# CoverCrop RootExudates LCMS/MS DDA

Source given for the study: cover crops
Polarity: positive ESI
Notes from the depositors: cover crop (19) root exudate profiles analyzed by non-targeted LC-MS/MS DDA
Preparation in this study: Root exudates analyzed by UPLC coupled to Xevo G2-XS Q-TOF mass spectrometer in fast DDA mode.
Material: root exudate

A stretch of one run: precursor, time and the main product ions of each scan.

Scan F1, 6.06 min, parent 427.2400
vs >50% at m/z 142.124, 242.213.
m 5-20% at m/z 145.017, 269.141, 323.158, 410.105.
w <5% at m/z 186.991, 208.054.

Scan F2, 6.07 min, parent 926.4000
vs >50% at m/z 269.092, 515.229, 560.250, 722.303.
s 20-50% at m/z 431.145, 516.231, 677.281, 723.306.
m 5-20% at m/z 561.253, 926.394.

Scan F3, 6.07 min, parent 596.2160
vs >50% at m/z 149.023, 473.145.
s 20-50% at m/z 281.100.
m 5-20% at m/z 89.060, 133.084, 177.120, 193.053, 237.078, 474.147, 482.665.

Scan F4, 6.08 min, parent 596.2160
vs >50% at m/z 149.023, 473.143.
s 20-50% at m/z 149.030, 193.049, 281.098.
m 5-20% at m/z 89.060, 237.073, 473.125, 474.148, 482.666.

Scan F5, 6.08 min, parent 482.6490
vs >50% at m/z 130.065, 188.069, 193.054, 237.073, 251.095, 317.117, 335.117.
s 20-50% at m/z 97.036, 277.080, 389.151.

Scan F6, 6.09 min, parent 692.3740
vs >50% at m/z 281.133, 391.215, 395.759, 434.927, 449.216, 482.684, 483.684, 649.346, 664.237.
s 20-50% at m/z 493.092.

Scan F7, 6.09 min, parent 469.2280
vs >50% at m/z 469.234.
m 5-20% at m/z 89.061, 131.089, 137.070, 140.071, 162.121, 188.149, 205.130, 287.238, 425.811.

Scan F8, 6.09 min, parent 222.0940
vs >50% at m/z 207.105.
m 5-20% at m/z 165.069, 167.056, 167.063, 195.092, 198.128, 205.087, 206.095, 208.110, 220.116.

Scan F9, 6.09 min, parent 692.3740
vs >50% at m/z 269.098, 483.168, 578.621, 643.708, 656.137, 671.575, 687.350.
s 20-50% at m/z 281.136, 491.163, 574.766.

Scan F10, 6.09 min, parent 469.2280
vs >50% at m/z 190.097, 203.080, 283.025, 304.117.
s 20-50% at m/z 114.090, 114.097, 255.235, 423.206, 426.189, 434.225.

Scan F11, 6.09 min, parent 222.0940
vs >50% at m/z 207.106.
m 5-20% at m/z 166.081, 167.066, 192.085, 195.097, 206.097, 208.109.
w <5% at m/z 146.011, 220.112.

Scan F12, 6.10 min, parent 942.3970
vs >50% at m/z 269.097, 515.228, 560.254, 677.283, 722.307, 942.390.
s 20-50% at m/z 423.368, 516.232, 723.302, 781.342.
